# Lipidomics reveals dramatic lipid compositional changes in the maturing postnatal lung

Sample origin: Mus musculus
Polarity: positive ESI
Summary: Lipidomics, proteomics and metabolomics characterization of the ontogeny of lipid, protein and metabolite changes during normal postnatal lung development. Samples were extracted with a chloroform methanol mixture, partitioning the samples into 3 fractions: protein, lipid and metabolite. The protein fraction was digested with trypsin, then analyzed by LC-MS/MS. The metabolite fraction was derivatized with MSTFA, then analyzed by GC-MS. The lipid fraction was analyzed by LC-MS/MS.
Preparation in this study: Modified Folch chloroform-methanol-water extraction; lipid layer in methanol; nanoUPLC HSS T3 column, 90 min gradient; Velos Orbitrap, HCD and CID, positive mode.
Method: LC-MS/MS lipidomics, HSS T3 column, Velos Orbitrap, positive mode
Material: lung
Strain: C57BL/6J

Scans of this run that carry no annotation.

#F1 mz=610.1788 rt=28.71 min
mz = { 355.0670, 285.0074, 221.0824, 299.0593, 149.0436, 239.0929, 281.0488, 400.9814, 415.0330, 418.9915, 311.2915, 344.9737, 167.0542, 184.0716, 268.9753, 373.0782, 225.0412 };
rel = { 100, 40, 28, 25, 18, 18, 13, 12, 10, 9, 7, 6, 6, 5, 2, 2, 2 };

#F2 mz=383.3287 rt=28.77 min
mz = { 365.2373, 247.3047, 366.3121, 323.0768, 339.3574, 103.1390, 324.3041, 191.1657, 325.1282, 257.1604, 291.2326, 239.1292, 309.3326, 161.1215, 246.1528, 176.1291, 327.0280, 217.1567 };
rel = { 100, 40, 27, 20, 15, 14, 13, 13, 12, 10, 10, 9, 8, 8, 8, 8, 7, 7 };

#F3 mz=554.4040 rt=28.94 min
mz = { 184.0718, 104.1063, 185.0754, 186.0761, 554.4046, 105.1095, 536.3927, 371.3414 };
rel = { 100, 50, 37, 23, 17, 16, 11, 3 };

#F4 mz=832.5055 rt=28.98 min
mz = { 814.5358, 773.5553, 647.6569, 184.0268, 355.1083, 772.4949, 796.6879, 478.3062, 280.9759, 745.6012, 691.5341, 576.3176, 282.2863, 341.3369, 673.4858, 758.5481, 496.4446, 666.8642 };
rel = { 100, 65, 51, 44, 34, 32, 31, 21, 20, 19, 16, 15, 10, 10, 8, 8, 8, 8 };

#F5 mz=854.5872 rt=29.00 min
mz = { 669.5090, 836.5900, 184.0645, 651.6351, 668.5115, 795.5248, 854.5836, 818.5746, 667.4797, 670.4178, 767.5828, 478.2152, 713.5474, 794.6785, 477.0653, 837.6539, 695.6267, 616.4637 };
rel = { 100, 52, 28, 12, 12, 9, 7, 6, 6, 5, 4, 4, 3, 3, 3, 3, 2, 2 };

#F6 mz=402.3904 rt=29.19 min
mz = { 357.2270, 384.3334, 339.2761, 297.1184, 385.3246, 279.2356, 283.2835, 355.9511, 366.2405, 357.8997 };
rel = { 100, 26, 17, 16, 7, 5, 4, 4, 4, 3 };

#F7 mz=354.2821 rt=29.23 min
mz = { 103.0061, 175.0602, 337.1827, 336.3650, 267.0215 };
rel = { 100, 71, 32, 6, 2 };

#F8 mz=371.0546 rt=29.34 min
mz = { 328.9808, 353.0123, 259.1333, 194.9601, 355.0356, 310.9600, 295.0367, 128.9674, 241.1748, 146.9484, 354.2056, 313.0290, 311.9690, 287.0534, 330.0091, 237.0763, 160.9895, 195.9786 };
rel = { 100, 29, 27, 25, 20, 15, 10, 9, 7, 7, 4, 4, 4, 3, 3, 2, 2, 2 };

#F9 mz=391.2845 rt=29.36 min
mz = { 279.0941, 149.0012, 113.1021, 261.1630, 166.9743, 373.2372, 331.1823, 374.3253, 346.3394, 345.2100, 251.0520, 280.2115, 320.9063, 350.3408 };
rel = { 100, 97, 33, 24, 18, 13, 5, 4, 4, 3, 3, 3, 2, 2 };

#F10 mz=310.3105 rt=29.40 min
mz = { 293.2445, 275.2520, 213.1079, 226.1855, 240.2393, 292.1930, 250.2155, 170.1407, 198.0695, 212.1320, 254.2612, 109.0939, 135.0228, 149.1550, 237.2177, 253.2234, 177.0907, 235.2164 };
rel = { 100, 44, 15, 5, 5, 5, 5, 5, 4, 4, 3, 3, 3, 3, 3, 3, 3, 2 };

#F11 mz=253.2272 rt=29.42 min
mz = { 235.1162, 196.0655, 236.1021, 138.0355, 211.0722, 178.1548, 195.0133, 196.8994, 193.0334, 207.0822, 217.1594, 180.1800, 194.0929, 221.1841, 163.1187, 113.1407, 169.1131, 121.0688 };
rel = { 100, 72, 36, 27, 24, 24, 6, 5, 5, 5, 5, 4, 3, 3, 2, 2, 2, 2 };

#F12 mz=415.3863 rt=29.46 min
mz = { 397.3031, 341.0866, 379.3545, 356.1161, 227.1766, 355.1751, 398.3367, 371.1969, 385.8667, 370.4233, 327.1379, 271.0374, 353.8837, 344.1965, 352.0999, 347.1102, 325.1262, 221.0593 };
rel = { 100, 15, 9, 9, 9, 8, 8, 7, 7, 7, 6, 5, 5, 5, 4, 4, 4, 4 };

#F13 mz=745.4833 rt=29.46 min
mz = { 184.0719, 191.1416, 185.0754, 135.0794, 604.5286, 647.4850 };
rel = { 100, 44, 13, 6, 3, 2 };

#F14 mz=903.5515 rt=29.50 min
mz = { 643.6528, 625.4301, 885.4930, 817.4626, 845.7155, 843.5577, 818.6184, 886.6814, 844.5143, 604.6339, 760.4651, 833.7816, 871.3998, 603.5788, 621.3479, 759.4366, 881.5206, 739.3304 };
rel = { 100, 35, 13, 10, 10, 9, 8, 8, 6, 5, 5, 5, 5, 5, 5, 5, 5, 5 };

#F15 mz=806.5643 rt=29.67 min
mz = { 183.9965, 788.4784, 621.6298, 747.5636, 665.6123, 748.5341, 746.3845, 650.5588, 703.3409, 770.5439, 620.7241, 774.4799, 550.5852, 721.2261, 680.9514, 719.4670, 776.7388, 477.9972 };
rel = { 100, 35, 31, 24, 6, 4, 4, 4, 4, 4, 3, 3, 3, 3, 3, 3, 3, 3 };

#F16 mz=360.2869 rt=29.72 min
mz = { 343.2869, 311.2007, 293.1764, 342.3529, 201.1948, 161.0879, 269.1609, 175.1013, 215.1274, 187.0845, 227.1077, 283.1848, 147.0574, 163.0954, 135.0426, 173.0683, 149.1537, 133.1190 };
rel = { 100, 70, 58, 36, 35, 30, 30, 29, 29, 27, 25, 24, 23, 20, 20, 19, 19, 18 };

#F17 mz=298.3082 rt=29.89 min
mz = { 298.3038, 280.2036, 281.2017, 239.2529, 240.1924, 238.2795, 253.1499, 263.2379, 237.1698, 264.1862, 255.2058, 211.0540, 201.1847, 262.0965, 245.2213, 270.0843, 215.1186, 255.9627 };
rel = { 100, 50, 48, 16, 12, 10, 9, 9, 6, 5, 5, 4, 4, 4, 4, 3, 3, 3 };

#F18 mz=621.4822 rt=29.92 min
mz = { 184.0721, 185.0756, 186.0763, 124.9991 };
rel = { 100, 32, 17, 3 };

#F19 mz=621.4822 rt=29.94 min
mz = { 183.9509, 184.9974, 185.9866, 603.3727, 604.3080 };
rel = { 100, 39, 21, 16, 3 };

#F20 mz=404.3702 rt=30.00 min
mz = { 386.2879, 387.2890, 341.1823, 330.3154, 210.1847, 368.8120, 358.9967, 307.2523, 329.2262, 136.9913, 347.1857, 323.0183, 360.1248, 331.2091, 345.3099, 269.1501, 328.2890, 195.0159 };
rel = { 100, 99, 95, 58, 42, 36, 31, 21, 19, 18, 17, 16, 16, 15, 15, 14, 13, 12 };

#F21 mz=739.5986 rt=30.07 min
mz = { 680.5594, 721.5697, 681.5182, 703.6226, 722.5374, 455.2537, 184.0986, 641.6433, 593.5764, 665.6217, 598.6311, 553.3208, 707.9825, 653.5686, 609.3427, 711.3545, 694.5164, 679.4481 };
rel = { 100, 79, 77, 51, 35, 35, 24, 21, 17, 16, 15, 13, 13, 13, 12, 12, 12, 12 };

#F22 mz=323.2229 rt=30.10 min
mz = { 305.1724, 263.1935, 287.1694, 291.2217, 265.2217, 306.1779, 278.0826, 235.1878, 238.1151, 279.1970, 266.1526, 281.0853, 152.0087, 277.1611, 295.3159, 251.2559, 171.1722, 211.0411 };
rel = { 100, 19, 13, 12, 9, 8, 7, 6, 5, 5, 5, 5, 5, 4, 4, 4, 4, 4 };

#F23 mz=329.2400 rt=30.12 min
mz = { 311.0782, 252.9127, 250.9106, 320.3685, 255.1374, 269.0384, 312.2549, 268.2143, 177.0008, 187.0621, 293.0899, 321.1948, 236.8226, 285.1563, 284.1501, 233.2745, 175.0332, 270.9955 };
rel = { 100, 99, 52, 44, 26, 22, 21, 15, 12, 11, 8, 8, 7, 7, 7, 6, 6, 6 };

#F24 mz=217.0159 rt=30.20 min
mz = { 157.0184, 199.1390, 175.0908, 158.0218, 173.0928, 176.0358, 200.1077, 109.0914, 158.8116, 128.8869, 147.0921, 115.0921, 143.0119, 155.0183, 171.1996, 125.0257, 133.0549, 156.1763 };
rel = { 100, 54, 32, 30, 22, 22, 22, 17, 15, 11, 11, 10, 10, 8, 8, 7, 7, 6 };

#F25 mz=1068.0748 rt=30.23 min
mz = { 112.0751, 604.0731, 576.0782, 1068.0869, 517.0432, 546.0350 };
rel = { 100, 91, 44, 3, 2, 2 };

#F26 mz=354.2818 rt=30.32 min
mz = { 103.0519, 175.0650, 337.2479, 336.2359, 267.0165 };
rel = { 100, 67, 37, 11, 4 };

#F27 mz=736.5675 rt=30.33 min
mz = { 184.0720, 185.0755, 186.0762 };
rel = { 100, 24, 10 };

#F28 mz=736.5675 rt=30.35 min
mz = { 183.9676, 184.9342, 185.9470, 718.5455, 707.2891, 452.1799, 693.1294, 676.4072, 678.4666, 719.5765, 574.2771 };
rel = { 100, 28, 11, 10, 4, 3, 3, 3, 2, 2, 2 };

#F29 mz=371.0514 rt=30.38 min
mz = { 328.9740, 353.0390, 194.9812, 311.1448, 259.1071, 355.0825, 294.9401, 268.7061, 129.0904, 312.2867, 203.1306, 147.0417, 241.1547, 313.0483, 353.9206, 161.0341, 330.0435, 286.9526 };
rel = { 100, 37, 23, 22, 17, 14, 13, 6, 5, 5, 4, 4, 4, 4, 3, 2, 2, 2 };

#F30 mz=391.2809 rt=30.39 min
mz = { 148.9323, 279.0834, 260.9615, 113.1166, 166.8841, 373.2560, 233.0292, 141.0945, 289.0908, 85.1221, 251.0734, 346.1885, 331.1816, 350.1501, 374.2567 };
rel = { 100, 86, 50, 45, 16, 14, 10, 8, 7, 7, 6, 3, 2, 2, 2 };
